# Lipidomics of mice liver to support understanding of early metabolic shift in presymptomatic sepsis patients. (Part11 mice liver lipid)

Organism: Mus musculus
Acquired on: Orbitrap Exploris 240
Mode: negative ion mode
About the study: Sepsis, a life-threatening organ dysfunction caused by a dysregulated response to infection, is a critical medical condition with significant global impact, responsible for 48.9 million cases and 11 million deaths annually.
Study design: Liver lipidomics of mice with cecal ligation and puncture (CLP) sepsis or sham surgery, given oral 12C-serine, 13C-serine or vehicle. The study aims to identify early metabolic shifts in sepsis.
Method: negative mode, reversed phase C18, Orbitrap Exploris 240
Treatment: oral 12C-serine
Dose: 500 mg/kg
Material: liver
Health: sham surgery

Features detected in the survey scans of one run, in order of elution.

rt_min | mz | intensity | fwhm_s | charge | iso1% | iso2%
0.97 | 219.845 | 2.3e5 | 16 | - | - | -
0.97 | 224.027 | 1.7e5 | 5 | - | - | -
0.97 | 225.025 | 1.4e5 | 5 | - | - | -
0.98 | 810.275 | 3.6e5 | 3 | 1 | 38 | -
0.98 | 519.006 | 2.5e5 | 5 | 1 | 40 | -
0.98 | 204.974 | 2.0e5 | 10 | - | - | -
0.98 | 552.310 | 1.6e5 | 3 | - | - | -
1.00 | 742.288 | 7.6e5 | 3 | 1 | 35 | -
1.00 | 533.059 | 7.3e5 | 5 | 1 | 37 | 25
1.00 | 680.318 | 6.8e5 | 4 | 1 | 40 | -
1.00 | 507.939 | 3.7e5 | 3 | 1 | 33 | 37
1.00 | 602.302 | 2.4e5 | 3 | - | - | -
1.00 | 664.292 | 2.4e5 | 3 | - | - | -
1.00 | 872.245 | 2.3e5 | 4 | - | - | -
1.00 | 878.261 | 2.2e5 | 4 | - | - | -
1.00 | 517.968 | 2.0e5 | 3 | - | - | -
1.00 | 748.304 | 1.9e5 | 3 | 1 | 53 | -
1.00 | 670.289 | 1.5e5 | 3 | - | - | -
1.00 | 940.232 | 1.3e5 | 3 | - | - | -
1.01 | 479.030 | 3.9e5 | 5 | 1 | 38 | 24
1.01 | 401.052 | 2.5e5 | 5 | - | - | -
1.01 | 551.983 | 1.8e5 | 5 | - | - | -
1.01 | 680.075 | 1.4e5 | 2 | - | - | -
1.02 | 489.049 | 5.7e5 | 3 | 1 | 34 | -
1.02 | 341.049 | 4.7e5 | 9 | - | - | -
1.02 | 359.084 | 4.2e5 | 4 | 1 | 25 | -
1.02 | 562.012 | 2.3e5 | 7 | 1 | 43 | -
1.03 | 592.265 | 6.5e5 | 3 | 1 | 39 | -
1.03 | 640.247 | 3.9e5 | 3 | - | - | -
1.03 | 722.223 | 3.7e5 | 3 | - | - | -
1.03 | 565.012 | 3.2e5 | 4 | 1 | 49 | 37
1.03 | 306.938 | 1.9e5 | 8 | - | - | -
1.03 | 784.194 | 1.7e5 | 3 | - | - | -
1.04 | 523.969 | 8.2e5 | 3 | - | - | -
1.04 | 654.236 | 7.4e5 | 3 | 1 | 43 | -
1.04 | 718.288 | 6.0e5 | 3 | - | - | -
1.04 | 656.318 | 5.0e5 | 3 | 1 | 36 | -
1.04 | 525.966 | 4.7e5 | 3 | - | - | -
1.04 | 477.050 | 4.6e5 | 3 | - | - | -
1.04 | 513.940 | 4.4e5 | 4 | - | - | -
1.04 | 533.997 | 3.9e5 | 3 | - | - | -
1.04 | 475.053 | 3.4e5 | 5 | - | - | -
1.04 | 786.275 | 2.5e5 | 4 | - | - | -
1.04 | 494.245 | 2.3e5 | 11 | - | - | -
1.04 | 578.302 | 2.0e5 | 5 | - | - | -
1.04 | 640.292 | 1.7e5 | 5 | - | - | -
1.04 | 271.007 | 1.5e5 | 5 | - | - | -
1.05 | 538.315 | 1.0e6 | 4 | 1 | 26 | -
1.05 | 425.053 | 9.2e5 | 3 | 1 | 40 | 66
1.05 | 515.937 | 4.3e5 | 4 | - | - | -
1.05 | 479.047 | 1.5e5 | 3 | - | - | -
1.06 | 571.973 | 7.3e5 | 5 | 1 | 46 | 72
1.06 | 547.073 | 6.6e5 | 5 | 1 | 43 | 29
1.06 | 203.087 | 6.3e5 | 5 | - | - | -
1.06 | 554.301 | 3.7e5 | 3 | - | - | -
1.06 | 504.309 | 3.4e5 | 3 | - | - | -
1.06 | 544.997 | 2.8e5 | 5 | - | - | -
1.06 | 824.247 | 2.2e5 | 3 | - | - | -
1.06 | 425.070 | 1.5e5 | 3 | - | - | -
1.06 | 227.496 | 1.4e5 | 4 | - | - | -
1.07 | 845.165 | 1.0e6 | 3 | - | - | -
1.07 | 846.165 | 9.2e5 | 3 | 1 | 58 | 31
1.07 | 582.002 | 8.9e5 | 4 | 1 | 52 | -
1.07 | 694.288 | 8.7e5 | 4 | 1 | 34 | -
1.07 | 470.020 | 8.4e5 | 3 | 1 | 41 | 25
1.07 | 632.318 | 8.2e5 | 4 | 1 | 30 | -
1.07 | 475.071 | 7.1e5 | 3 | 1 | 36 | 79
1.07 | 762.275 | 4.5e5 | 3 | 1 | 44 | -
1.07 | 516.024 | 4.0e5 | 3 | 1 | 46 | -
1.07 | 530.024 | 4.0e5 | 3 | - | - | -
1.07 | 515.957 | 3.9e5 | 5 | - | - | -
1.07 | 423.074 | 3.7e5 | 3 | - | - | -
1.07 | 865.089 | 3.7e5 | 3 | 1 | 70 | -
1.07 | 201.071 | 3.5e5 | 3 | - | - | -
1.07 | 571.054 | 3.2e5 | 5 | - | - | -
1.07 | 319.228 | 3.0e5 | 4 | - | - | -
1.07 | 832.107 | 2.8e5 | 3 | - | - | -
1.07 | 546.075 | 2.8e5 | 4 | - | - | -
1.07 | 864.090 | 2.6e5 | 4 | - | - | -
1.07 | 203.074 | 2.4e5 | 5 | - | - | -
1.07 | 616.292 | 2.3e5 | 3 | - | - | -
1.07 | 700.305 | 1.9e5 | 3 | - | - | -
1.07 | 713.300 | 1.7e5 | 3 | - | - | -
1.07 | 487.022 | 1.6e5 | 5 | - | - | -
1.07 | 339.200 | 1.6e5 | 8 | - | - | -
1.07 | 595.096 | 1.5e5 | 4 | - | - | -
1.08 | 630.236 | 5.4e5 | 3 | - | - | -
1.08 | 519.078 | 4.5e5 | 4 | 1 | 34 | -
1.08 | 568.265 | 3.8e5 | 3 | - | - | -
1.08 | 519.996 | 3.5e5 | 4 | 1 | 36 | -
1.08 | 810.256 | 1.8e5 | 2 | - | - | -
1.08 | 659.028 | 1.7e5 | 4 | - | - | -
1.08 | 892.233 | 1.4e5 | 3 | - | - | -
1.08 | 560.982 | 1.4e5 | 3 | - | - | -
1.09 | 450.262 | 5.6e5 | 3 | 1 | 35 | -
1.09 | 419.050 | 3.7e5 | 3 | 1 | 32 | -
1.09 | 698.223 | 2.3e5 | 3 | - | - | -
1.09 | 616.248 | 1.5e5 | 3 | - | - | -
1.09 | 534.967 | 1.3e5 | 5 | - | - | -
1.10 | 535.019 | 1.0e6 | 4 | 1 | 33 | 19
1.11 | 606.236 | 1.4e5 | 3 | 1 | 33 | -
1.13 | 533.059 | 9.5e5 | 6 | 1 | 42 | 23
1.13 | 526.294 | 2.7e5 | 3 | - | - | -
1.13 | 551.983 | 1.8e5 | 6 | 1 | 43 | 70
1.13 | 562.012 | 1.8e5 | 3 | - | - | -
1.13 | 299.026 | 1.4e5 | 8 | - | - | -
1.15 | 221.842 | 1.8e5 | 17 | - | - | -
1.16 | 609.038 | 9.7e5 | 3 | 1 | 43 | 28
1.16 | 581.043 | 1.4e5 | 3 | 1 | 40 | 36
1.20 | 297.047 | 3.6e5 | 3 | - | - | -
1.23 | 607.077 | 3.7e5 | 5 | 1 | 48 | 32
1.23 | 502.294 | 2.7e5 | 3 | 1 | 21 | -
1.26 | 507.975 | 1.7e5 | 3 | 1 | 39 | 55
1.26 | 283.031 | 1.4e5 | 3 | - | - | -
1.28 | 219.845 | 2.6e5 | 15 | - | - | -
1.29 | 473.282 | 1.3e5 | 4 | 1 | 35 | -
1.32 | 587.960 | 2.5e5 | 3 | - | - | -
1.32 | 589.957 | 2.1e5 | 4 | - | - | -
1.32 | 696.303 | 1.8e5 | 4 | - | - | -
1.33 | 499.072 | 1.2e6 | 3 | 1 | 39 | 55
1.33 | 493.242 | 9.4e5 | 6 | 1 | 30 | 5
1.33 | 463.095 | 9.1e5 | 3 | 1 | 38 | -
1.33 | 562.012 | 7.8e5 | 3 | - | - | -
1.33 | 551.983 | 7.8e5 | 3 | 1 | 44 | 54
1.33 | 221.025 | 7.5e5 | 6 | - | - | -
1.33 | 341.049 | 5.5e5 | 18 | - | - | -
1.33 | 530.302 | 5.0e5 | 5 | 1 | 31 | 28
1.33 | 417.135 | 4.6e5 | 3 | 1 | 27 | -
1.33 | 563.069 | 3.8e5 | 3 | 1 | 33 | -
1.33 | 509.100 | 3.7e5 | 3 | - | - | -
1.33 | 204.974 | 3.1e5 | 6 | - | - | -
1.33 | 551.069 | 2.7e5 | 3 | 1 | 54 | -
1.33 | 598.289 | 2.2e5 | 4 | - | - | -
1.33 | 564.010 | 2.2e5 | 3 | - | - | -
1.33 | 754.245 | 2.1e5 | 4 | - | - | -
1.33 | 557.321 | 2.0e5 | 4 | - | - | -
1.33 | 254.957 | 1.9e5 | 18 | - | - | -
1.33 | 660.259 | 1.9e5 | 4 | - | - | -
1.33 | 252.997 | 1.8e5 | 6 | - | - | -
1.33 | 523.125 | 1.8e5 | 7 | - | - | -
1.33 | 271.007 | 1.7e5 | 6 | - | - | -
1.33 | 299.026 | 1.6e5 | 4 | - | - | -
1.33 | 624.292 | 1.5e5 | 5 | - | - | -
1.33 | 593.025 | 1.4e5 | 5 | 1 | 42 | -
1.33 | 744.229 | 1.3e5 | 4 | - | - | -
1.33 | 629.047 | 1.3e5 | 3 | - | - | -
1.33 | 313.054 | 1.3e5 | 5 | - | - | -
1.35 | 480.309 | 7.4e5 | 4 | 1 | 27 | -
1.35 | 738.276 | 6.7e5 | 4 | 1 | 31 | -
1.35 | 532.020 | 5.9e5 | 5 | 1 | 36 | 24
1.35 | 1035.662 | 4.9e5 | 4 | 1 | 70 | -
1.35 | 592.293 | 4.0e5 | 5 | 1 | 33 | -
1.35 | 346.018 | 3.6e5 | 5 | 1 | 17 | -
1.35 | 676.305 | 3.5e5 | 5 | 1 | 34 | -
1.35 | 656.299 | 2.9e5 | 5 | 1 | 31 | -
1.35 | 800.246 | 2.8e5 | 4 | 1 | 50 | -
1.35 | 806.263 | 2.8e5 | 5 | 1 | 40 | -
1.35 | 654.312 | 2.3e5 | 4 | 1 | 33 | -
1.35 | 1165.621 | 2.2e5 | 3 | 1 | 42 | -
1.35 | 299.044 | 2.2e5 | 6 | - | - | -
1.35 | 1103.649 | 1.9e5 | 3 | 1 | 52 | -
1.35 | 507.061 | 1.9e5 | 4 | - | - | -
1.35 | 676.245 | 1.7e5 | 4 | - | - | -
1.35 | 597.989 | 1.5e5 | 3 | 1 | 58 | 48
1.35 | 423.074 | 1.4e5 | 5 | - | - | -
1.35 | 728.247 | 1.3e5 | 4 | - | - | -
1.35 | 822.235 | 1.3e5 | 4 | - | - | -
1.35 | 1233.609 | 1.3e5 | 3 | - | - | -
1.35 | 724.287 | 1.3e5 | 3 | - | - | -
1.36 | 521.991 | 7.4e5 | 5 | 1 | 37 | 47
1.36 | 299.002 | 5.8e5 | 6 | 1 | 7 | -
1.36 | 298.047 | 3.4e5 | 6 | - | - | -
1.36 | 868.233 | 1.9e5 | 4 | 1 | 42 | -
1.37 | 228.960 | 2.9e5 | 19 | - | - | -
1.37 | 513.959 | 1.6e5 | 4 | - | - | -
1.37 | 553.047 | 1.6e5 | 4 | - | - | -
1.38 | 581.957 | 6.5e5 | 2 | - | - | -
1.38 | 591.986 | 3.5e5 | 3 | - | - | -
1.38 | 483.040 | 1.3e5 | 3 | - | - | -
1.40 | 225.008 | 1.1e6 | 4 | - | - | -
1.40 | 595.096 | 1.8e5 | 6 | - | - | -
1.40 | 619.117 | 1.4e5 | 4 | - | - | -
1.41 | 551.086 | 1.0e6 | 4 | 1 | 43 | 16
1.41 | 1012.127 | 9.8e5 | 5 | 1 | 82 | 106
1.41 | 549.090 | 7.8e5 | 5 | 1 | 42 | -
1.41 | 520.266 | 7.1e5 | 3 | - | - | -
1.41 | 582.236 | 6.9e5 | 4 | 1 | 25 | -
1.41 | 544.039 | 6.0e5 | 4 | 1 | 56 | 33
1.41 | 656.020 | 4.8e5 | 5 | 1 | 49 | 47
1.41 | 696.305 | 3.4e5 | 4 | - | - | -
1.41 | 650.223 | 3.3e5 | 4 | - | - | -
1.41 | 575.070 | 2.9e5 | 4 | - | - | -
1.41 | 561.040 | 2.9e5 | 4 | - | - | -
1.41 | 203.074 | 2.6e5 | 4 | - | - | -
1.41 | 733.046 | 2.5e5 | 5 | 1 | 65 | -
1.41 | 201.071 | 2.5e5 | 5 | - | - | -
1.41 | 575.106 | 2.0e5 | 3 | - | - | -
1.41 | 501.089 | 1.9e5 | 3 | - | - | -
1.41 | 551.012 | 1.8e5 | 5 | - | - | -
1.41 | 592.101 | 1.7e5 | 5 | - | - | -
